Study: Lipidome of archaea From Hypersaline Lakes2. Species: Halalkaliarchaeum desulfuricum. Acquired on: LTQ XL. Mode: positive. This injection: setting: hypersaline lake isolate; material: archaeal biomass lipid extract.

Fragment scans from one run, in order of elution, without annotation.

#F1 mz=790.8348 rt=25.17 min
strong (>30%): 771.5306 772.5781
medium (5-30%): 357.2442 406.3480 407.4692 547.4304 773.5825
weak (<5%): 313.3123 353.2330

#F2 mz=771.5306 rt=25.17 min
strong (>30%): 265.2284 309.2001 313.2827 353.2402 357.2942 547.3196 548.4584 683.5400 727.5582
medium (5-30%): 175.1250 221.1106 267.2505 269.3396 358.4212 397.4495 401.1519 441.3964 459.3734 485.4167 486.5139 503.5074 529.5372 533.3549 639.6656 665.4811 684.5684 728.5665 753.5689

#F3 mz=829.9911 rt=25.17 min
strong (>30%): 311.3418 675.8118 676.8539 813.6006
medium (5-30%): 247.0643 457.4177 537.2482 549.4577 550.5328 557.5013 673.7408 677.7347 809.7809 811.6170 812.8148 814.5767 827.7510
weak (<5%): 443.3279 674.8272 755.8215 810.6525

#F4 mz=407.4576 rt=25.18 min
strong (>30%): 360.4023
medium (5-30%): 361.3719

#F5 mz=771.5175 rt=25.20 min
strong (>30%): 265.2563 309.2700 313.3134 353.1997 357.3683 397.2422 547.4525 683.5874 727.6874
medium (5-30%): 221.2468 283.2989 311.2778 356.6904 358.3563 441.3632 463.5383 485.3834 507.5388 548.5058 551.5219 577.3240 595.7238 639.6269 665.4155 684.7466 728.7095 751.5400 753.5289

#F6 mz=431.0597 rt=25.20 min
strong (>30%): 362.9474
medium (5-30%): 227.0866 294.9444 363.9897 412.0602
weak (<5%): 413.2719

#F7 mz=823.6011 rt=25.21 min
strong (>30%): 805.7333
medium (5-30%): 269.1047 527.4233 543.3519 669.5658 803.7761 805.0765 821.6695
weak (<5%): 373.3117 509.5212 545.4756 547.4405 551.6045 806.7565

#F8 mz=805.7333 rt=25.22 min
strong (>30%): 491.5423 509.4841 527.4045 731.5888
medium (5-30%): 173.1258 210.9718 247.1526 373.3993 435.3069 453.4024 492.4554 510.5366 524.8345 525.5304 528.4664 651.7084 787.7558
weak (<5%): 228.7962 665.7824 785.7915 786.9312 788.5888

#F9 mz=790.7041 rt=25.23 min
strong (>30%): 406.4727 771.6490 772.6227
medium (5-30%): 357.1964 407.4827 773.6077
weak (<5%): 309.1969 313.3345 547.4036

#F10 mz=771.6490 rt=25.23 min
strong (>30%): 221.2213 265.2303 309.2008 313.2532 353.2329 357.3067 547.4550 683.6839 727.6281
medium (5-30%): 267.3077 269.3214 314.3044 358.2575 397.3179 441.3592 459.4094 463.4700 485.3997 507.4026 529.3495 548.3638 551.5301 595.4317 639.7385 665.4595 684.7454 728.6090 753.5992

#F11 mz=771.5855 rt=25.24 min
strong (>30%): 177.2237 265.2621 309.3021 313.3176 353.1299 357.2816 397.3694 547.5071 683.6212 727.6003
medium (5-30%): 221.2077 223.1339 267.2064 269.2357 311.2946 314.3825 441.2650 459.3157 463.3777 507.4894 548.5345 551.5353 595.6089 639.6216 684.5698 728.6384 751.5577 753.6577

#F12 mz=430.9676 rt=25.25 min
strong (>30%): 362.9074
medium (5-30%): 226.9186 294.9894 363.9837 412.1180
weak (<5%): 413.3168

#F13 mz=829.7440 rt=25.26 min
strong (>30%): 675.7966 676.7273 811.5692
medium (5-30%): 247.1642 311.3886 457.3842 537.2874 549.5100 550.5412 673.8675 674.9069 677.8807 755.7671 810.5692 812.7021 813.5909 827.7608 829.7558
weak (<5%): 269.0872 309.3454 458.5264 535.0790 557.1208 809.7325

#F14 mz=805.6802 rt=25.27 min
strong (>30%): 509.3642 527.5754
medium (5-30%): 173.1843 211.1043 317.3890 355.2997 373.3027 453.2755 491.4133 510.3738 525.4188 526.9365 731.7932 786.8265 787.6030
weak (<5%): 357.2845 435.4556 492.4307 507.5112 528.6705 651.5486 785.5164

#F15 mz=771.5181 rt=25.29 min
strong (>30%): 177.1149 265.0524 309.3091 313.3385 353.3336 357.2999 547.4525 683.5195 727.5267
medium (5-30%): 221.2169 267.2993 310.2785 311.3205 397.3475 398.2769 415.4766 441.3742 485.3696 503.2697 548.5151 551.6215 595.4616 639.6000 684.5879 728.5685 751.5294 752.4890 753.5215

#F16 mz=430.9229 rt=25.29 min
strong (>30%): 362.9034
medium (5-30%): 227.0320 294.9334 412.1567
weak (<5%): 363.9359 413.2905

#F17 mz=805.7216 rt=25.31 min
strong (>30%): 527.4123
medium (5-30%): 173.0916 211.1456 373.4273 435.3398 453.3956 491.5402 507.5268 509.5326 525.5215 528.5276 731.6815 787.6165 803.7861
weak (<5%): 229.2090 247.1455 357.3514 605.6591 785.7302

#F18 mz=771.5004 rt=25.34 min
strong (>30%): 177.1651 221.1866 265.2531 309.2847 313.2588 353.3342 357.2711 397.1902 547.3981 683.6406 727.7161 751.4445
medium (5-30%): 175.2096 223.2488 311.3415 355.2608 358.1404 441.3970 463.4128 503.5026 507.4707 529.3771 548.5192 639.5987 665.3105 728.6795 752.5925 753.5236

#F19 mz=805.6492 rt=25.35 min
strong (>30%): 453.3329 509.4107 527.4541
medium (5-30%): 173.0955 211.2436 247.0874 335.3681 373.3920 491.4805 507.3975 525.4044 651.6426 731.5727 787.6160 788.7293
weak (<5%): 229.2091 295.7551 357.4329 435.4255 528.5224 633.6671 641.4042 746.6949 761.3770

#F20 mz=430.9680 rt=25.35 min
strong (>30%): 362.9637
medium (5-30%): 227.0654 295.0103 364.0537 412.2899
weak (<5%): 413.3261

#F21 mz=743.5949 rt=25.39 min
strong (>30%): 221.2774 265.2468 285.3043 309.2129 329.1893 353.3363 547.3987 655.4660 699.5461
medium (5-30%): 161.1869 330.2797 397.2728 435.4778 441.3368 459.3963 479.5062 485.4734 503.4171 523.5355 548.4120 567.5020 611.5486 637.3437 656.5139 700.7041 723.5905 724.8051 725.6641

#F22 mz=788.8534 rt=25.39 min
strong (>30%): 406.4007 771.6333 772.6751
medium (5-30%): 357.2695 547.5056 751.6621 769.5943 770.7546
weak (<5%): 221.1699 265.2523 309.3027 313.3300 397.3284 650.9075 727.4756 786.7369

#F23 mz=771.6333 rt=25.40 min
strong (>30%): 177.1718 221.1580 265.1881 309.2559 311.3306 313.2734 353.2822 357.2739 397.2927 441.4236 547.3572 639.5632 683.6426 727.5501 751.5862 752.5596
medium (5-30%): 223.1386 283.2855 355.3798 358.3648 459.2751 503.4414 507.5607 529.2457 533.1791 548.4053 551.3551 753.5127

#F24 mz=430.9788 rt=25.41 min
strong (>30%): 362.9034
medium (5-30%): 226.9982 295.0567 363.9768
weak (<5%): 412.3344 413.3398

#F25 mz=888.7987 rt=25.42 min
strong (>30%): 871.6342 872.6855
medium (5-30%): 413.3291 591.3773 611.4039 819.7255 820.8672 868.7547 869.7397
weak (<5%): 265.1695 353.2070 369.2950 397.2737 441.2683 527.3315 528.4265 547.4342 821.8155 886.6626

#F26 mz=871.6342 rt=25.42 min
strong (>30%): 221.1821 265.2466 309.1688 353.2852 369.3299 413.3011 441.3748 485.4602 591.5331 783.8204 827.5609
medium (5-30%): 177.2081 266.2772 325.1633 370.3346 397.3542 527.5884 563.6133 589.4548 592.5645 607.5879 651.6006 695.6451 739.7453 765.3089 828.8474 853.6384 869.9233

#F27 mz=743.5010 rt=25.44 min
strong (>30%): 177.1075 221.0712 265.1922 285.2686 309.2331 329.2808 353.4049 397.3465 547.4387 655.5786 699.5959
medium (5-30%): 223.2506 241.2522 255.2809 267.2021 330.3166 435.4693 441.3976 459.3431 479.5209 485.3723 529.3251 548.4337 567.5216 611.6171 656.6386 700.5497 725.5286

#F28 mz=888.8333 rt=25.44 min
strong (>30%): 871.6463 872.6807
medium (5-30%): 369.3030 413.3211 591.4758 611.3958 819.6545 820.6738 868.8660 869.7844 870.9407
weak (<5%): 265.3091 309.2546 353.3491 397.2560 441.3690 527.4991 783.4921 821.8115 827.6257 886.8557 888.8444

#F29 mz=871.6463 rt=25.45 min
strong (>30%): 309.3622 353.3231 369.3592 397.3289 413.4330 591.5276 651.6539 783.5565 827.5409
medium (5-30%): 177.1477 221.2038 223.1210 267.2734 325.3816 441.2471 485.4479 519.6019 527.5483 592.4061 607.7940 665.5618 677.4269 695.7663 739.6415 765.5235 784.6400 853.0371 870.1378

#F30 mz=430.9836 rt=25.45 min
strong (>30%): 362.9438
medium (5-30%): 227.0199 295.1178
weak (<5%): 363.9663 412.2811 413.3431
